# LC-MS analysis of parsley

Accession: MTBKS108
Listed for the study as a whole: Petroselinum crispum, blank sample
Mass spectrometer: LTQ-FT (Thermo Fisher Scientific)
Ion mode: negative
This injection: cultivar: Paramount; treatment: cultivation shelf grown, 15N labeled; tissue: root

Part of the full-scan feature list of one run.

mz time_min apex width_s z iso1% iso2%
981.3264 45.35 3.6e4 15 1 58 -
995.3049 45.35 2.3e4 22 1 73 -
841.2088 45.35 1.6e4 27 - - -
609.1821 45.35 1.2e4 34 - - -
1135.3256 45.38 4.5e4 9 2 122 -
853.2500 45.38 4.4e4 11 2 98 -
1192.3113 45.38 4.0e4 27 - - -
910.2353 45.38 3.5e4 31 - - -
1148.3103 45.38 3.4e4 13 2 98 -
563.1240 45.38 2.7e4 27 - - -
121.8312 45.38 1.8e4 11 - - -
1127.7209 45.38 1.4e4 23 - - -
962.2572 45.42 6.8e4 29 - - -
967.4289 45.42 6.3e4 29 - - -
677.0257 45.42 5.6e4 29 - - -
673.2272 45.42 4.7e4 29 - - -
847.0730 45.42 4.1e4 29 - - -
1343.9067 45.42 3.6e4 25 - - -
845.0847 45.42 3.3e4 29 - - -
1105.5151 45.42 2.8e4 11 - - -
1198.3123 45.42 2.6e4 25 2 110 -
519.5893 45.42 2.6e4 31 - - -
866.2385 45.42 2.4e4 11 2 105 -
368.5119 45.42 1.7e4 13 - - -
921.2706 45.42 1.6e4 16 - - -
517.4731 45.42 1.5e4 33 - - -
609.5387 45.42 1.4e4 31 - - -
1409.8067 45.45 6.4e4 23 - - -
614.1745 45.45 4.6e4 11 - - -
690.9438 45.45 4.3e4 13 - - -
675.7547 45.45 4.2e4 29 - - -
518.8403 45.45 4.0e4 31 - - -
846.0779 45.45 3.6e4 29 - - -
615.7952 45.45 3.3e4 29 - - -
1127.2189 45.45 3.1e4 27 - - -
479.8545 45.45 3.1e4 29 - - -
847.7218 45.45 3.1e4 25 - - -
1190.2841 45.45 2.7e4 31 - - -
841.1355 45.45 2.6e4 31 - - -
1105.4937 45.45 2.6e4 17 - - -
966.1307 45.45 2.6e4 29 - - -
345.4754 45.45 2.5e4 15 - - -
518.0938 45.45 2.4e4 31 - - -
325.1546 45.45 2.4e4 9 - - -
520.2149 45.45 2.3e4 29 - - -
960.9724 45.45 2.2e4 25 - - -
1173.2202 45.45 2.2e4 18 - - -
609.1631 45.45 2.1e4 17 - - -
870.2217 45.45 2.1e4 25 - - -
481.7812 45.45 2.0e4 27 - - -
840.1539 45.45 2.0e4 31 - - -
1177.3019 45.45 1.9e4 25 - - -
749.4300 45.45 1.9e4 27 - - -
449.9438 45.45 1.9e4 31 - - -
1118.8880 45.45 1.8e4 29 - - -
745.5484 45.45 1.7e4 9 - - -
394.8292 45.45 1.6e4 11 - - -
451.0714 45.45 1.6e4 29 - - -
602.1174 45.45 1.5e4 13 - - -
425.2063 45.45 1.5e4 13 - - -
844.0939 45.45 1.4e4 27 - - -
1127.8389 45.45 1.4e4 25 - - -
449.3822 45.45 1.4e4 37 - - -
425.1992 45.45 1.3e4 17 - - -
748.6504 45.49 5.9e4 31 - - -
1124.1283 45.49 5.8e4 29 - - -
1316.3440 45.49 5.7e4 20 - - -
560.3264 45.49 5.6e4 29 - - -
747.0967 45.49 5.2e4 31 - - -
1127.6495 45.49 5.1e4 27 - - -
614.1854 45.49 4.4e4 17 - - -
1125.8862 45.49 4.1e4 29 - - -
1410.3029 45.49 3.9e4 25 - - -
916.7411 45.49 3.8e4 19 2 58 -
1107.7327 45.49 3.0e4 11 - - -
552.7673 45.49 3.0e4 13 - - -
480.4949 45.49 2.9e4 29 - - -
751.7770 45.49 2.9e4 31 - - -
517.3491 45.49 2.3e4 29 - - -
564.7216 45.49 2.3e4 31 - - -
750.9931 45.49 1.8e4 13 - - -
517.5973 45.49 1.8e4 17 - - -
368.5154 45.49 1.8e4 13 - - -
611.6102 45.49 1.7e4 31 - - -
565.6087 45.49 1.6e4 21 - - -
345.4854 45.49 1.6e4 31 - - -
957.1396 45.49 1.6e4 13 - - -
846.1921 45.49 1.5e4 20 - - -
394.8358 45.49 1.4e4 15 - - -
325.1599 45.49 1.3e4 11 - - -
516.9777 45.53 6.5e4 29 - - -
1127.2424 45.53 6.4e4 25 1 55 -
1120.6293 45.53 5.7e4 29 - - -
481.1371 45.53 5.0e4 29 - - -
1122.3758 45.53 4.6e4 29 - - -
690.9605 45.53 3.9e4 27 - - -
674.4886 45.53 3.4e4 31 - - -
1348.9409 45.53 3.4e4 29 - - -
789.6633 45.53 2.9e4 16 - - -
667.1517 45.53 2.8e4 23 - - -
566.1486 45.53 2.8e4 34 - - -
671.9708 45.53 2.6e4 29 - - -
450.5070 45.53 2.5e4 29 - - -
1315.3433 45.53 2.4e4 20 3 220 -
482.4267 45.53 2.4e4 33 - - -
1159.7855 45.53 2.1e4 27 - - -
692.1821 45.53 1.9e4 34 - - -
527.0769 45.53 1.8e4 35 - - -
502.5185 45.53 1.8e4 25 - - -
450.7890 45.53 1.7e4 29 - - -
670.7185 45.53 1.7e4 23 - - -
959.6917 45.57 5.4e4 29 - - -
610.1370 45.57 5.2e4 29 - - -
1257.3333 45.57 4.2e4 22 1 59 -
483.0741 45.57 3.4e4 29 - - -
552.7781 45.57 2.9e4 36 - - -
562.5152 45.57 2.8e4 29 - - -
560.7630 45.57 2.7e4 29 - - -
653.1359 45.57 2.7e4 25 - - -
561.6378 45.57 2.5e4 31 - - -
699.1676 45.57 2.1e4 25 - - -
502.5270 45.57 1.9e4 31 - - -
1128.2222 45.57 1.8e4 27 - - -
1127.3361 45.57 1.7e4 25 1 81 -
448.2631 45.57 1.7e4 29 - - -
345.4802 45.57 1.5e4 33 - - -
1174.2234 45.57 1.5e4 11 - - -
1065.3827 45.57 1.4e4 15 - - -
562.0761 45.60 6.9e4 29 - - -
609.1283 45.60 6.9e4 29 1 25 -
561.1999 45.60 5.5e4 29 - - -
690.9849 45.60 4.8e4 16 - - -
610.5729 45.60 4.7e4 29 - - -
563.8368 45.60 4.6e4 29 - - -
614.2044 45.60 4.5e4 14 - - -
845.1885 45.60 4.0e4 25 2 73 -
552.7891 45.60 3.8e4 14 - - -
839.1745 45.60 3.8e4 29 - - -
789.6833 45.60 3.4e4 12 - - -
949.2267 45.60 3.4e4 14 - - -
483.7232 45.60 3.4e4 31 - - -
1192.8096 45.60 3.3e4 27 2 91 -
613.6954 45.60 3.3e4 31 - - -
482.1036 45.60 3.3e4 31 - - -
1191.2845 45.60 3.1e4 25 - - -
916.2395 45.60 3.1e4 24 - - -
520.7167 45.60 2.9e4 29 - - -
516.2363 45.60 2.7e4 27 - - -
368.5275 45.60 2.5e4 9 - - -
520.3400 45.60 2.4e4 27 - - -
480.1745 45.60 2.3e4 27 - - -
480.8158 45.60 2.2e4 25 - - -
325.1711 45.60 1.9e4 18 - - -
564.2789 45.60 1.8e4 29 - - -
520.0898 45.60 1.7e4 31 - - -
480.9234 45.60 1.5e4 25 - - -
1316.0104 45.63 5.4e4 20 - - -
1409.3009 45.63 4.8e4 14 - - -
614.1953 45.63 4.1e4 34 - - -
518.4668 45.63 4.0e4 29 - - -
1354.0163 45.63 3.3e4 27 - - -
559.4557 45.63 2.9e4 27 - - -
368.5217 45.63 2.7e4 16 - - -
1129.4186 45.63 2.5e4 29 - - -
325.1650 45.63 2.1e4 27 - - -
345.4875 45.63 1.9e4 23 - - -
559.8910 45.63 1.7e4 29 - - -
516.7303 45.63 1.6e4 31 - - -
1410.8021 45.63 1.6e4 16 - - -
859.2294 45.63 1.6e4 14 - - -
448.5424 45.63 1.6e4 27 - - -
394.8434 45.63 1.5e4 20 - - -
522.2277 45.63 1.2e4 25 - - -
609.1756 45.63 1.2e4 42 - - -
1411.8757 45.68 5.8e4 10 - - -
1059.2840 45.68 5.5e4 16 2 82 -
1105.5558 45.68 3.1e4 16 - - -
1412.3777 45.68 2.8e4 9 - - -
910.7378 45.68 2.6e4 31 - - -
1341.3580 45.68 2.3e4 14 2 108 -
1185.7952 45.68 1.9e4 8 - - -
979.3110 45.72 6.5e4 20 1 51 -
121.8313 45.72 2.0e4 18 - - -
891.2947 45.72 1.6e4 9 - - -
679.1517 45.72 1.6e4 11 - - -
863.7052 45.72 1.5e4 9 - - -
1145.2765 45.72 1.4e4 14 2 143 -
609.1582 45.76 4.4e4 37 1 35 -
853.2491 45.76 3.6e4 9 - - -
609.1640 45.76 3.1e4 16 1 49 -
1135.3261 45.76 2.4e4 14 2 174 -
593.2808 45.76 1.5e4 9 - - -
625.2137 45.80 6.7e4 16 1 30 -
855.2574 45.80 2.7e4 16 1 47 -
427.1247 45.80 2.7e4 18 - - -
1053.3504 45.80 2.5e4 18 - - -
614.1840 45.80 2.4e4 6 - - -
690.9543 45.80 2.0e4 22 - - -
552.7692 45.80 1.9e4 6 - - -
609.1187 45.80 1.8e4 38 - - -
